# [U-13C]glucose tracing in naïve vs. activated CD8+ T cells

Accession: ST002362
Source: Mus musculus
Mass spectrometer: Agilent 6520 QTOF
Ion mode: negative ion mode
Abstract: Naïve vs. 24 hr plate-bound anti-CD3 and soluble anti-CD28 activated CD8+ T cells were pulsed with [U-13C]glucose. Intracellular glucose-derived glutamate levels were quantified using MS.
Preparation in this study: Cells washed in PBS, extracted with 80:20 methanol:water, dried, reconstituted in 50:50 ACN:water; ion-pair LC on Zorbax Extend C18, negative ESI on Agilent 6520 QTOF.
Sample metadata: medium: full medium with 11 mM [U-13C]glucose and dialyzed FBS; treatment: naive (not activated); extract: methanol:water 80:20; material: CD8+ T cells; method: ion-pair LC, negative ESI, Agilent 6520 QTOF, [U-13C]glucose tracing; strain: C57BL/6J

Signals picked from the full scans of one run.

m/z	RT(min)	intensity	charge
247.002	0.54	1.3e3	-
333.008	0.54	1.2e3	-
281.002	0.54	1.1e3	-
369.013	0.54	1.1e3	-
241.009	0.54	1.8e3	-
421.015	0.54	1.3e3	-
287.008	0.54	1.1e3	-
357.007	0.55	1.4e3	-
395.011	0.55	1.2e3	-
393.007	0.55	1.2e3	-
337.010	0.55	1.2e3	-
431.013	0.55	1.1e3	-
313.008	0.56	1.1e3	-
341.007	0.56	1.7e3	-
301.007	0.56	1.4e3	-
379.004	0.56	1.2e3	-
487.018	0.56	1.2e3	-
395.009	0.56	1.1e3	-
373.010	0.57	1.7e3	-
273.016	0.57	1.3e3	-
225.000	0.57	1.2e3	-
367.010	0.57	1.1e3	-
327.002	0.57	1.1e3	-
259.003	0.57	1.9e3	-
303.007	0.57	1.2e3	-
253.000	0.57	1.1e3	-
244.994	0.58	2.3e3	-
321.007	0.58	1.1e3	-
343.007	0.58	1.7e3	-
437.014	0.58	1.2e3	-
278.996	0.58	1.1e3	-
331.003	0.58	1.1e3	-
381.010	0.58	1.1e3	-
289.010	0.59	1.2e3	-
451.016	0.59	1.1e3	-
180.989	0.60	1.6e3	-
218.993	0.60	1.2e3	-
247.002	0.60	1.2e3	-
391.012	0.60	1.1e3	-
433.017	0.60	1.1e3	-
